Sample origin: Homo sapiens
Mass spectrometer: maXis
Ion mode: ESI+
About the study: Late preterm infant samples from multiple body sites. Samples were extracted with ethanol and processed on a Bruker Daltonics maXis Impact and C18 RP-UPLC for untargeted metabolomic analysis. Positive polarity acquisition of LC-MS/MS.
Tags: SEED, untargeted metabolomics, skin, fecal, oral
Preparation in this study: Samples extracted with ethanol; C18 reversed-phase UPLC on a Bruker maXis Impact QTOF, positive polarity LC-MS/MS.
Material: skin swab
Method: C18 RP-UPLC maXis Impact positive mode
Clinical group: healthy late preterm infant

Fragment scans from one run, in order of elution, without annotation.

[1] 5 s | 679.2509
# HIGH
337.105, 365.135, 366.142
# MID
338.115, 622.024

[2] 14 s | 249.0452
# HIGH
101.008, 119.019, 129.002, 131.019, 137.027, 143.019, 147.013, 149.026, 155.018, 161.030, 173.028
# MID
113.009, 120.020, 130.004, 144.021, 145.017, 148.015, 159.013, 165.022, 171.014, 177.024, 189.025

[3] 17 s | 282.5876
# HIGH
127.038, 143.018, 147.038, 155.019, 161.029, 173.030, 174.037, 183.051, 185.029, 192.055, 203.039, 221.050
# MID
85.030, 97.028, 131.019, 132.032, 138.033, 144.033, 145.045, 153.039, 163.028, 245.051

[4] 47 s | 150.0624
# HIGH
95.050, 105.036
# MID
77.039, 106.037
# LOW
150.064

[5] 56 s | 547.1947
# HIGH
337.105
# MID
233.078, 338.108
# LOW
339.114

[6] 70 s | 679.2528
# HIGH
337.105, 365.136, 366.141
# MID
338.109
# LOW
367.144

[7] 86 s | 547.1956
# HIGH
337.106, 338.109
# MID
233.077

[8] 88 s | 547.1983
# HIGH
337.107, 338.109
# MID
233.078
# LOW
339.110

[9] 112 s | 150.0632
# HIGH
95.050, 105.034
# MID
77.040
# LOW
96.053, 106.044

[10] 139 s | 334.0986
# HIGH
105.034, 149.060
# MID
137.060, 150.063, 167.072
# LOW
106.037, 215.026

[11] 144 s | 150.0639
# HIGH
95.051, 105.035
# MID
77.040
# LOW
95.012, 106.033

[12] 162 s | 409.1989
# HIGH
391.198, 409.201
# MID
392.196, 393.201, 407.188
# LOW
149.064, 223.089, 391.130

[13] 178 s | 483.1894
# HIGH
137.059, 483.187
# MID
233.081, 265.086, 271.110, 281.141, 283.152, 285.117, 297.113, 307.117, 309.134, 315.124, 481.222

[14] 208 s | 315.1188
# HIGH
105.035, 149.061
# MID
150.064, 167.071
# LOW
151.040, 240.083

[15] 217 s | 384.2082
# HIGH
381.700, 384.206
# MID
89.062, 133.088, 181.055, 251.086, 381.197, 381.223, 382.196

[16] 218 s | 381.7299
# HIGH
89.060, 133.087, 149.061, 161.066, 177.114, 181.051, 218.098, 251.082, 263.070, 277.099, 359.179, 365.197, 379.176, 379.216, 380.224

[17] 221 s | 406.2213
# HIGH
403.213, 403.717, 406.221
# MID
89.062, 105.035, 133.087, 144.077, 149.061, 177.114, 197.015, 233.077, 234.081, 251.081, 277.099, 381.202, 389.199, 404.225
# LOW
163.030, 207.052, 218.103, 262.130, 391.226

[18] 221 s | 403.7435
# HIGH
89.060, 105.037, 133.088, 149.062, 167.071, 179.005, 189.045, 196.085, 197.015, 215.027, 227.105, 233.078, 240.114, 251.081, 267.053, 277.097, 285.066, 296.108, 359.180, 371.084, 381.196, 381.697

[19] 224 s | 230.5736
# HIGH
105.035, 149.061, 179.003, 197.014, 215.025
# MID
77.040, 95.050, 106.038, 150.064, 160.992, 163.029, 198.017, 216.028
# LOW
119.003, 181.040

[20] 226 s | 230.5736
# HIGH
105.035, 149.060, 179.003, 197.014, 215.024
# MID
77.041, 95.050, 106.039, 150.063, 160.991, 163.030, 198.017, 216.028
# LOW
56.971, 100.991, 117.003, 119.003, 181.040

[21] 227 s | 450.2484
# HIGH
447.240, 450.249
# MID
89.061, 133.088, 149.060, 447.739
# LOW
105.035, 144.077, 163.076, 166.088, 177.115, 196.085, 207.051, 215.026, 218.100, 233.079, 240.108, 251.080, 262.128, 425.729, 448.236, 448.741

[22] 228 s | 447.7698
# HIGH
133.086, 149.062, 233.080, 234.084, 235.085
# MID
89.062, 105.034, 124.082, 144.079, 166.092, 177.113, 196.091, 215.023, 218.096, 230.071, 240.113, 251.081, 277.095, 284.138, 285.065
# LOW
89.047, 102.068

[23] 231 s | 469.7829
# HIGH
89.060, 133.088, 144.078, 149.062, 166.092, 177.114, 218.101, 233.070, 261.109, 262.122, 447.233, 467.263
# MID
181.051, 209.072, 240.113, 249.147, 251.082, 263.122, 277.101, 337.111, 365.154, 468.264

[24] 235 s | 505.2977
# HIGH
89.061, 133.087, 177.113
# MID
90.062, 102.068, 124.081, 131.074, 134.091, 144.078, 155.101, 166.090, 181.050, 197.014, 221.141, 233.074, 261.114, 267.057, 283.175, 285.064, 295.052, 313.061, 435.219

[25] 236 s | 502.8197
# HIGH
89.062, 133.086, 144.078, 177.113
# MID
80.055, 102.067, 105.033, 111.074, 124.082, 146.094, 149.060, 155.101, 166.090, 181.048, 215.031, 221.135, 233.078, 261.111, 265.167, 291.157, 295.050, 501.267

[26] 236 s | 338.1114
# HIGH
197.013, 215.023, 285.068, 335.187, 336.190, 338.113
# MID
105.033, 137.058, 153.087, 179.005

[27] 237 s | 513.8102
# HIGH
89.061, 124.083, 133.086, 177.113, 305.140
# MID
80.056, 102.069, 111.074, 134.087, 144.077, 155.101, 166.091, 175.098, 188.106, 221.141, 233.083, 277.102, 285.064, 306.147, 337.111, 511.306
# LOW
303.126

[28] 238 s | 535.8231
# HIGH
89.061, 133.086, 144.077, 166.092, 177.113, 325.129, 337.104
# MID
124.083, 134.090, 178.117, 181.040, 188.104, 221.139, 233.077, 251.079, 277.099, 323.144, 326.134, 338.112, 347.171, 523.276, 534.283

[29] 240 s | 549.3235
# HIGH
133.087, 337.107, 338.112
# MID
89.061, 144.079, 177.114, 233.080

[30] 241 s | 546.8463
# HIGH
337.109
# MID
89.061, 133.088, 177.113, 233.081, 338.112
# LOW
124.083

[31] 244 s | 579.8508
# HIGH
89.062, 133.087, 144.079, 177.113, 267.156, 337.107
# MID
102.069, 124.080, 134.090, 146.095, 149.061, 155.101, 166.091, 175.107, 178.116, 188.105, 221.141, 338.114, 365.149, 366.150, 367.146, 577.326

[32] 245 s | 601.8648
# HIGH
89.060, 133.087, 144.078, 177.112, 188.105, 407.061
# MID
124.085, 131.070, 155.100, 166.093, 181.048, 215.025, 221.141, 232.129, 285.069, 291.160, 337.108, 365.142, 391.176, 408.075, 409.059, 599.354

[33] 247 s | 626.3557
# HIGH
623.038, 624.039, 626.355
# MID
541.013, 622.034
# LOW
133.087, 144.078, 559.025, 623.345

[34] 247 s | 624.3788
# HIGH
622.036
# MID
540.011
# LOW
477.995, 558.022

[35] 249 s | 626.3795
# HIGH
623.038, 624.041
# MID
133.087, 541.015
# LOW
559.031, 622.036

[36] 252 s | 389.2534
# HIGH
389.256
# MID
149.059
# LOW
95.049, 111.083, 125.098, 167.070, 171.101, 189.112, 217.083, 219.085, 227.127, 245.143, 247.085, 248.087, 276.079, 337.104

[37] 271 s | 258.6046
# HIGH
105.035, 163.076, 179.002, 197.013, 215.023
# MID
106.038, 160.992, 164.080, 198.016, 216.028, 229.041, 233.034
# LOW
95.051, 112.992, 149.015, 211.029

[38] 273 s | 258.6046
# HIGH
105.035, 163.076, 179.003, 197.014, 215.023
# MID
106.037, 160.992, 164.079, 198.016, 216.026, 233.034
# LOW
112.994, 191.061, 211.030, 229.040

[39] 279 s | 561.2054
# HIGH
197.014, 215.023, 295.088, 313.096, 323.082, 324.086, 341.093
# MID
179.002, 255.056, 261.111, 277.076, 314.100, 321.168, 342.096, 515.200
# LOW
160.991, 237.045, 296.090, 321.130, 323.185, 325.084, 325.164

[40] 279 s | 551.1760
# HIGH
197.014, 215.024, 295.088, 313.097, 331.063, 333.060
# MID
163.076, 179.002, 255.057, 261.110, 277.075, 296.088, 313.053, 314.100, 315.047, 332.066, 417.125, 515.199, 549.319
# LOW
160.994, 314.057, 399.112

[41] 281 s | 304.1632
# HIGH
105.035, 179.002, 197.014, 215.024, 231.091, 247.088, 269.106, 287.119
# MID
112.992, 160.992, 189.037, 191.062, 209.069, 213.081, 216.027, 229.076, 233.031, 251.097, 270.110, 271.119, 273.106, 288.118

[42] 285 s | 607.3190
# HIGH
261.111, 365.138, 366.142, 369.197, 387.207, 388.211, 607.323
# MID
247.086, 262.115, 267.157, 269.105, 287.120, 337.107, 351.185, 367.144, 367.180, 367.211, 370.198, 385.193, 605.329
# LOW
296.099, 333.174

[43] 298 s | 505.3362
# HIGH
505.336
# MID
227.127, 233.076, 261.111, 267.155, 503.284
# LOW
125.095, 145.098, 171.100, 181.126, 215.024, 235.092, 245.143, 265.136, 283.155, 285.066, 293.176, 313.061, 471.262, 472.265

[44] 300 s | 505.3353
# HIGH
505.336
# MID
227.131, 233.082, 261.108, 267.152, 283.156, 285.069, 453.258, 503.279
# LOW
215.023, 247.082, 265.138, 285.099, 293.170

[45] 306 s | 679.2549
# HIGH
337.107, 365.138
# MID
338.108, 366.139, 367.140
# LOW
243.138, 247.086, 353.101, 365.074, 367.200, 387.205, 677.391

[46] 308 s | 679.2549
# HIGH
337.105, 353.101, 365.138
# MID
354.106, 366.142
# LOW
338.110, 351.217

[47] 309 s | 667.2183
# HIGH
337.105, 353.099, 354.103
# MID
338.107, 622.029
# LOW
355.107

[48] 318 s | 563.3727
# HIGH
563.375
# MID
227.126, 561.346
# LOW
125.095, 153.088, 171.103, 189.113, 201.126, 213.111, 227.074, 228.134, 233.079, 245.141, 261.110, 277.176, 323.183, 353.099, 373.185, 397.217, 401.216, 447.270, 560.326

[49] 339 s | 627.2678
# HIGH
624.032, 625.033, 627.271
# MID
213.110, 227.125, 263.079, 439.165, 440.164, 453.179, 457.172, 477.998, 542.012, 625.322
# LOW
133.083, 245.066, 261.107, 301.094, 407.050, 458.180, 471.190, 560.016, 625.375

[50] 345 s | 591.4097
# HIGH
227.127, 589.390, 591.407
# MID
125.096, 171.101, 189.107, 245.137, 277.182, 279.155, 282.084, 337.101, 369.194, 371.210, 589.288, 589.336
# LOW
275.154, 335.186, 369.233, 387.234, 415.232

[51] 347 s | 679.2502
# HIGH
337.104, 365.135, 366.138
# MID
338.104, 437.195, 438.193, 677.444
# LOW
677.383

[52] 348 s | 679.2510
# HIGH
337.104, 365.135, 366.137
# MID
227.127, 338.108, 437.197, 677.443
# LOW
335.218, 337.230, 367.140, 367.213, 385.189, 438.193, 493.235, 677.392

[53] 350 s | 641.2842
# HIGH
227.127, 453.179, 454.186, 471.191, 641.283
# MID
189.110, 245.066, 263.080, 301.099, 335.217, 337.106, 397.143, 415.159, 472.190, 639.327
# LOW
151.077, 153.093, 171.102, 264.080, 295.226, 319.104, 639.266

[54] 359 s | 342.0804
# HIGH
105.033, 149.059, 150.983, 238.998, 283.024
# MID
95.049, 106.038, 150.061, 163.073, 168.993, 176.998, 194.972, 195.008, 212.983, 220.989, 230.993, 265.010
# LOW
77.040, 257.009, 267.008

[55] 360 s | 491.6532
# HIGH
105.033, 149.058, 334.094, 475.104
# MID
150.062, 197.011, 215.021, 267.052, 285.062, 335.097, 371.079, 389.089, 476.108
# LOW
179.000, 345.062

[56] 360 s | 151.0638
# HIGH
95.049, 105.035
# MID
77.039, 106.038, 149.059
# LOW
96.052

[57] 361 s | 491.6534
# HIGH
105.033, 149.059, 334.094, 475.104
# MID
150.062, 197.011, 215.021, 267.052, 285.062, 335.097, 371.078, 389.088, 476.108
# LOW
179.001, 345.063

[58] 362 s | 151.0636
# HIGH
77.039, 95.049, 105.035, 149.058
# MID
106.038
# LOW
96.053

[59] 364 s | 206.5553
# HIGH
105.033, 179.000, 197.011
# MID
77.038, 95.050, 106.035, 117.003, 150.981, 160.989, 168.993, 202.013

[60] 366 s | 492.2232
# HIGH
105.033, 149.058, 334.094, 475.104
# MID
197.010, 215.021, 267.051, 285.062, 335.096, 371.078, 389.088, 476.108
# LOW
150.062, 179.000

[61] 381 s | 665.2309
# HIGH
337.102, 351.117, 352.121
# MID
338.104
# LOW
353.121, 371.208

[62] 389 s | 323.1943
# HIGH
136.998
# MID
109.005, 155.007, 156.989, 167.085, 179.001, 195.080, 215.020, 223.075, 285.060

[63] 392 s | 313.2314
# HIGH
105.033, 149.058
# MID
150.062, 313.231
# LOW
125.058
